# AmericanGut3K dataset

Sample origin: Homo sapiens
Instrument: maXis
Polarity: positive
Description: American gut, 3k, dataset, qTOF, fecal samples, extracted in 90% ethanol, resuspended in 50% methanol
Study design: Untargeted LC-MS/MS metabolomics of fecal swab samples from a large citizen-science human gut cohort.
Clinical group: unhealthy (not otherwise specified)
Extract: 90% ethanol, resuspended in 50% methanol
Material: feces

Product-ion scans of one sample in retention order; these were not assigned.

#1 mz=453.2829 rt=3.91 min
# ++++, >70%
89.0586,133.0851
# +++, 30-70%
102.0680,124.0793,177.1146,199.1254
# ++, 10-30%
80.0531,87.0427,90.0628,111.0687,125.0882,131.0678,134.0905,144.0777,146.0940,164.1053,166.0926,168.1085,188.1039,210.1204,221.1393,232.1297,239.1517,243.1509,321.1289,349.1770
# +, <10%
146.8318,153.0877,155.0971,208.1339,216.7560,233.7979,255.1539,351.8455,397.2418,432.9088

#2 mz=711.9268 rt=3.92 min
# ++++, >70%
89.0597,133.0836,709.9451,711.9233
# +++, 30-70%
177.1134,193.0494,709.4482
# ++, 10-30%
80.0565,87.0418,117.1400,124.0828,144.0740,166.0899,178.1170,287.1445,372.1830,468.8565,471.0854,571.0323,574.9333,611.3230,626.3550,628.3838,649.6323,650.8807,689.9767,700.9425,701.3888,702.4539,703.4194,703.9219,710.3775

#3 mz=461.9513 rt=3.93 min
# ++++, >70%
89.0590,133.0868
# +++, 30-70%
124.0808,155.0995,177.1121
# ++, 10-30%
80.0536,102.0671,146.0943,168.1053,173.0825,199.1264,221.1367
# +, <10%
87.0422,103.0372,111.0738,120.0869,131.0705,134.0856,164.1012,165.0694,175.0966,195.0956,207.1086,210.1163,217.1046,222.1513,226.1187,239.1487,240.1195,243.1518,261.1425,283.1736,335.1549,357.6684,447.7438,459.9141

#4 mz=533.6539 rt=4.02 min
# ++++, >70%
89.0592,133.0849
# +++, 30-70%
177.1122
# ++, 10-30%
87.0422,102.0660,124.0806,146.0932,155.0978,168.1073,188.1055,199.1265,221.1387,243.1515
# +, <10%
80.0531,103.0374,111.0718,117.0891,134.0896,144.0757,163.0265,164.1018,166.0910,175.0971,210.1143,211.1208,217.0970,232.1319,261.1340,265.1495,276.1631,283.1849,309.1892,320.1820,350.1751,393.1946,499.5492

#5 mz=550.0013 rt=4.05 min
# ++++, >70%
89.0598,133.0858,177.1124
# +++, 30-70%
124.0802,155.0997,199.1261,221.1384
# ++, 10-30%
80.0532,87.0428,90.0645,102.0678,117.0888,146.0948,168.1072,210.1173,243.1528,297.0606
# +, <10%
103.0413,131.0698,134.0883,135.0992,151.0648,164.1003,166.0903,175.0976,188.1005,190.1166,195.0931,212.1291,219.1219,232.1295,243.1190,265.1619,298.0685,309.1920,353.2309

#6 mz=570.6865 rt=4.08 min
# ++++, >70%
89.0595,133.0850,177.1129,221.1387
# +++, 30-70%
243.1545
# ++, 10-30%
80.0537,90.0615,102.0677,124.0826,144.0771,155.0995,166.0884,188.1057,199.1252,210.1158,232.1296,254.1419,276.1571,564.6678
# +, <10%
117.0014,117.0927,131.0694,146.0941,239.1449,257.8140,283.1744,353.2170,435.2228,438.2374

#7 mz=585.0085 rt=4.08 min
# ++++, >70%
89.0593,133.0847,177.1124
# +++, 30-70%
221.1382
# ++, 10-30%
87.0420,102.0676,117.0895,124.0806,144.0774,146.0932,155.0995,166.0863,168.1084,188.1050,199.1239,210.1166,232.1345,243.1534,252.1638,276.1516,323.8438,577.6805,578.0179
# +, <10%
90.0650,186.1151,190.1131,191.7688,287.1609,287.1819,309.1754,353.2133,579.3326

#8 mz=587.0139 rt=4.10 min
# ++++, >70%
133.0851,177.1132
# +++, 30-70%
89.0582,221.1382
# ++, 10-30%
87.0429,102.0664,124.0810,144.0767,155.0999,166.0906,168.1063,188.1052,199.1260,210.1178,243.1548,265.1651,309.1870,584.6572
# +, <10%
80.0544,90.0595,117.0890,131.0663,134.0903,146.0936,164.1058,178.1156,226.1255,232.1305,239.1469,250.8043,276.1620,349.1848,437.2433,569.3176,580.3214,585.3339

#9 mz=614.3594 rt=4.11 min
# ++++, >70%
133.0854
# +++, 30-70%
89.0580,177.1124
# ++, 10-30%
117.0912,124.0789,134.0909,144.0789,166.0886,188.1026,199.1272,221.1353,243.1496,254.1457,276.1532,607.3661,608.6900,609.0183,612.6992,614.3561
# +, <10%
80.0565,87.0414,146.0910,178.1135,210.1163,232.1335,255.1458,265.1650,279.8148,298.1730,320.1821,349.1876,393.2158,607.0287,607.6995,609.3535,611.3807

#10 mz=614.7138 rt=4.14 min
# ++++, >70%
89.0585,133.0853,177.1134
# +++, 30-70%
146.0945,155.0985,221.1382
# ++, 10-30%
87.0426,102.0686,124.0813,144.0768,166.0890,188.1030,190.1234,195.0952,199.0968,199.1233,222.1416,232.1282,254.1424,265.1663,607.7029,613.0370
# +, <10%
90.0638,131.0711,134.0898,173.0784,175.0939,210.1171,239.1199,243.1555,294.8196,298.1606,525.3012,608.6932,609.3009,611.6521

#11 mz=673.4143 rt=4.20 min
# ++++, >70%
133.0856
# +++, 30-70%
89.0599,177.1121,221.1402
# ++, 10-30%
102.0675,124.0800,131.0665,146.0948,155.0983,166.0873,188.1018,199.1274,232.1307,243.1507,265.1604,276.1737,300.8565,315.2019,393.2097,665.7308,667.7308,671.7403
# +, <10%
87.0414,113.0170,144.0731,151.0734,168.1078,178.1198,210.1100,254.1407,263.1493,309.6997,415.2582,667.3926,669.4266,671.4156

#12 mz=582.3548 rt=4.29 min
# ++++, >70%
89.0591,133.0856,177.1114
# +++, 30-70%
80.0542,221.1364
# ++, 10-30%
87.0450,102.0680,124.0797,131.0682,144.0736,146.0925,155.0982,166.0893,168.1093,188.0987,199.1222,210.1194,243.1506
# +, <10%
90.0606,111.0740,117.0899,175.0965,178.1130,212.1343,219.1232,232.1294,235.8071,253.1418,258.1332,265.1702,276.1542,309.1914,481.2688,523.2860,525.2850,569.3268

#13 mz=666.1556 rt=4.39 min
# ++++, >70%
133.0849
# +++, 30-70%
89.0589,177.1132,221.1380
# ++, 10-30%
80.0541,87.0427,102.0661,117.0925,124.0799,146.0937,155.0998,168.1077,199.1252,243.1483,265.1658
# +, <10%
90.0636,103.0376,113.0586,131.0668,134.0864,144.0764,159.1030,166.0889,175.0949,185.7828,188.1007,189.0432,210.1184,232.1353,234.1497,270.8444,279.8241,283.1925,287.1757,309.1910,659.3894

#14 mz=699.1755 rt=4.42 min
# ++++, >70%
89.0602,133.0848
# +++, 30-70%
102.0667,177.1134,221.1386
# ++, 10-30%
80.0551,87.0452,103.0377,117.0907,124.0794,134.0874,144.0770,146.0943,155.0984,168.1082,199.1261,212.1334
# +, <10%
115.0803,131.0691,161.1161,175.0945,188.1037,210.1128,235.8112,243.1505,252.1649,254.1453,271.1587,307.1720,309.1817,353.2104,399.2412,415.2553,459.2735,485.2926,677.2950

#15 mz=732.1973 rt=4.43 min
# ++++, >70%
89.0595,133.0858
# +++, 30-70%
177.1115,199.1248,221.1382
# ++, 10-30%
80.0544,87.0424,102.0674,117.0879,124.0799,146.0936,155.0987,243.1520,265.1640
# +, <10%
90.0630,131.0689,134.0883,144.0764,157.0862,161.1187,166.0895,168.1093,178.1161,188.1037,190.1216,199.0953,212.1316,219.1155,232.1291,245.1320,254.1415,279.8348,287.1817,309.1862,397.2458,679.4119

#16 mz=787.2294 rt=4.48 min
# ++++, >70%
133.0853
# +++, 30-70%
89.0596,177.1122,221.1393
# ++, 10-30%
80.0547,87.0424,102.0670,117.0903,124.0801,131.0697,134.0869,146.0937,155.0982,168.1076,190.1186,199.1245,243.1513,265.1651
# +, <10%
113.0615,166.0916,175.0968,188.1039,212.1317,266.1714,283.1796,287.1759,309.1939,353.2098,366.2242,397.2481,486.3042,783.5011,783.7257,784.4741,784.7156,785.2256

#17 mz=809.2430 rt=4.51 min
# ++++, >70%
133.0853,177.1120
# +++, 30-70%
89.0599,221.1377
# ++, 10-30%
87.0424,113.0578,124.0790,146.0925,155.0999,166.0883,175.0970,265.1673,287.1784
# +, <10%
80.0554,102.0700,131.0719,159.0995,168.1048,199.1274,212.1317,219.0996,222.1430,232.1313,233.0718,243.1461,276.1596,283.1870,309.1986,340.2154,397.2390,413.0098,486.3144,685.7122,806.9796,807.1823,807.2245

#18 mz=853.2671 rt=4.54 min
# ++++, >70%
89.0594,133.0855,177.1124
# +++, 30-70%
131.0691,221.1371
# ++, 10-30%
80.0544,87.0427,102.0666,117.0906,124.0810,134.0921,146.0948,175.0984,190.1189,199.1266,243.1554,265.1660,309.1927,850.4990
# +, <10%
155.0986,168.1085,178.1129,208.1342,218.0847,256.1562,277.0963,287.1698,311.2195,397.2375,441.2763,623.3277,705.4141,716.6198,756.6282,851.0015,851.4831

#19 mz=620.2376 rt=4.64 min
# ++++, >70%
89.0592,133.0857
# +++, 30-70%
80.0546,102.0672,124.0805,146.0936,177.1124,540.0070
# ++, 10-30%
87.0428,117.0898,144.0773,155.0993,168.1075,188.1030,199.1278,210.1169,221.1392,243.1516,245.9381,265.1639,289.9438,331.9535,351.9589,393.9714,455.9855,475.9940,477.9912,558.0182
# +, <10%
190.1196,246.9195,247.9314,254.1433,269.9367,274.9315,287.9485,413.9767

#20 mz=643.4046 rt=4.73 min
# ++++, >70%
89.0596,133.0854
# +++, 30-70%
124.0819,177.1127
# ++, 10-30%
80.0539,87.0425,102.0668,117.0900,146.0929,155.0965,168.1101,199.1284,221.1361,265.1585
# +, <10%
90.0629,131.0692,134.0891,144.0770,151.0761,157.0828,166.0909,183.1409,188.1014,190.1218,210.1153,222.1398,243.1564,276.1589,309.1637,314.8664,315.1731,327.2007,375.1986,397.2508,406.2491,458.2878

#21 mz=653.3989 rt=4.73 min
# ++++, >70%
89.0594,133.0853
# +++, 30-70%
146.0938,177.1135
# ++, 10-30%
80.0543,102.0679,124.0800,131.0722,134.0900,155.0995,168.1071,188.1047,199.1264,221.1371,254.1422
# +, <10%
87.0426,117.0883,175.0976,203.7923,210.1136,212.1306,229.8158,243.1187,265.1638,276.1518,283.1764,291.6946,309.1902,331.2017,340.3942,357.8600,454.0633,454.9804,581.8121,594.6887,651.7580

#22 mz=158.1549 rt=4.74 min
# ++++, >70%
158.1523
# ++, 10-30%
146.9661
# +, <10%
117.9559,133.9680,134.0574,135.9309

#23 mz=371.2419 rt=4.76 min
# ++++, >70%
371.2400
# +, <10%
117.0704,129.0539,163.1112,163.2137,171.1064,185.9483,205.1213,209.0672,236.9725,237.1505,244.0388,254.1443,254.9266,259.9872,263.1960,279.1763,285.2052,294.2407,309.9124,311.1768,325.1905,329.1906,330.0227,331.9962,334.0237,335.2313,336.2540,336.9792,338.2660,355.9229,361.2147,366.9911,369.1894

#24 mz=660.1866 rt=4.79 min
# ++++, >70%
89.0588,133.0854,177.1126
# +++, 30-70%
80.0535,102.0677,124.0804,146.0934,221.1375
# ++, 10-30%
87.0413,113.0588,117.0906,155.0985,166.0917,168.1065,188.1064,190.1183,199.1271,212.1391,243.1498,265.1637
# +, <10%
90.0617,131.0713,147.0934,178.1083,193.1118,210.1173,222.1399,232.1323,236.1274,237.1383,243.1240,254.1423,266.8293,309.1980,388.8752,657.3597

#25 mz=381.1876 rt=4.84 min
# ++++, >70%
381.1918
# ++, 10-30%
121.1050,206.0771,261.1397,321.1678,340.2127,369.0121
# +, <10%
93.0702,140.9928,179.1290,219.0146,240.2299,266.0991,300.1903,303.9029,307.0320,311.9923,319.1708,328.2347,331.2137,341.1104,345.0886,362.2393,370.0161,379.1481,379.2509

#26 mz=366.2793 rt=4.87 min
# ++++, >70%
307.2717,366.2749
# +++, 30-70%
84.9597,126.0133,126.0499,179.0658,183.0839,195.0595,200.1351,212.9861,230.8973,240.2374,241.2372,251.0909,262.2103,262.8212,308.2682,340.8112
# ++, 10-30%
114.9159,124.1200,146.0445,207.1313,246.9827,263.2152,281.2390,322.2962,359.2508

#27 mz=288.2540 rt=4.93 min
# ++++, >70%
288.2555
# +++, 30-70%
242.2437
# ++, 10-30%
102.0583,191.0640
# +, <10%
88.0012,146.0577,185.0099,218.9744,265.8904,269.1562,270.2432,285.1014

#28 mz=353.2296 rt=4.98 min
# ++++, >70%
353.2315
# ++, 10-30%
303.1880,311.2014,351.2213
# +, <10%
119.0156,210.0423,212.0384,219.0919,246.9697,270.1162,289.6808,298.9061,328.7498,329.1752,333.2030,337.2366,338.9908

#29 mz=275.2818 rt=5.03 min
# ++++, >70%
275.2803
# +++, 30-70%
143.0527,191.0397,256.2669
# ++, 10-30%
134.0594,198.0964,203.9438,210.9541,240.1577,245.1585,247.9736

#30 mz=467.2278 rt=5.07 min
# ++++, >70%
467.2277
# ++, 10-30%
391.1373
# +, <10%
87.0448,119.0816,134.0672,145.1070,147.1135,227.0773,228.1492,255.1555,256.2036,257.1379,277.0082,286.1336,293.1006,297.0691,298.2727,298.7121,319.0605,323.0782,340.2751,343.1751,348.1755,349.1946,355.1278,392.1461,395.1422,402.1549,409.1625,414.1673,426.5021,433.2729,437.1406,441.2009,447.1955,465.2249

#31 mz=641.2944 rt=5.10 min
# ++++, >70%
343.1315
# +++, 30-70%
344.1335
# ++, 10-30%
345.1325
# +, <10%
133.0867,134.0861,134.9230,135.0059,139.1136,166.0882,169.0073,221.1431,243.1486,243.2021,249.0617,289.1544,297.1926,313.2775,334.0941,338.1129,341.1072,341.2611,437.2271,447.1548,480.9637,485.7869,527.2768,535.0918,566.3067,569.8489,570.0084,583.3005,598.2650,606.1494,615.1236,623.4345,638.3237

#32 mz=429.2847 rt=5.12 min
# ++++, >70%
429.2808
# ++, 10-30%
133.0610
# +, <10%
89.0609,124.0782,142.9708,198.0897,201.0795,250.9724,258.0764,258.9910,274.1381,283.2660,293.2208,297.1299,306.9723,344.1308,349.1140,359.1059,363.2880,381.2146,382.1331,387.2422,409.1633,415.1572,424.1636,426.1625,427.2416

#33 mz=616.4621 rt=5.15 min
# ++++, >70%
228.9100,309.9554,393.9702,540.0080,616.4558
# +++, 30-70%
117.0906,212.9119,223.9350,227.9222,229.9184,233.1786,242.9260,246.9203,247.9303,248.9166,265.9439,267.9440,268.9227,269.9338,286.9314,287.9467,289.9454,321.1533,331.9536,411.9800,413.9779,476.0077,614.3944
# ++, 10-30%
117.9969,125.9923,232.9199,243.9389,245.9374,271.9375,415.9701,455.9765

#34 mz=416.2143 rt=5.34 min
# ++++, >70%
119.0858
# ++, 10-30%
120.0892
# +, <10%
95.0510,104.0445,129.0549,135.0786,281.1412,310.2887,323.2642,377.2267,412.1981

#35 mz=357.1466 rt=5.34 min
# ++++, >70%
357.1486
# ++, 10-30%
218.1264
# +, <10%
91.0520,101.0492,113.0567,120.0124,171.0100,178.1343,207.1214,209.1933,257.0288,304.2808,313.1772,322.2206,332.2040,338.2184,342.2639,355.1400,355.2382,355.3003

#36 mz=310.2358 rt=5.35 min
# ++++, >70%
310.2350
# ++, 10-30%
98.9828
# +, <10%
100.9858,102.9720,234.1386,237.1136,268.0583,268.1734,291.1894

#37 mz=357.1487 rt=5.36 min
# ++++, >70%
357.1493
# ++, 10-30%
332.1982,339.1974,339.2380
# +, <10%
90.0518,137.1270,142.0768,156.9952,197.1561,255.0973,265.0773,273.2012,300.9851,314.1838,323.2318,330.8855,332.2982,338.2216,340.2389,340.3643,355.2234,355.2454

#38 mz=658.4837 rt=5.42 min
# ++++, >70%
117.0907,175.1318
# +++, 30-70%
233.1740
# ++, 10-30%
102.0665,124.0788,191.1905,212.1352,219.1140,223.0936,234.1694,265.1644,291.2131,331.2093,343.1269,349.1837,349.2695,353.1440,399.6621,595.5140,616.1765,619.2265,655.3411
# +, <10%
115.0742,133.0887,159.1223,175.1084,292.2174,331.1584,357.1517,414.2091,465.2043,483.3362,596.3366,626.3260,643.9047,656.3278

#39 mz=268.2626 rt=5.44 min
# ++++, >70%
268.2603
# ++, 10-30%
98.9848
# +, <10%
91.0533,123.1182,135.1211,136.0589,147.0346,152.0553,224.2351,246.9496,251.1495,265.3039

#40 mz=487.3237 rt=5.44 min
# ++++, >70%
487.3270
# ++, 10-30%
403.1199,426.1317
# +, <10%
81.0695,86.0941,157.1228,173.1301,177.0942,221.1363,232.0690,233.1912,233.9989,243.1511,255.0967,263.9877,265.0554,277.0116,364.2953,369.1352,383.1541,387.1538,401.1646,419.1808,421.1356,425.9956,427.2617,437.1864,438.1916,441.1909,443.1712,461.1977,462.1878,463.1246,471.2891,484.2738,485.4708
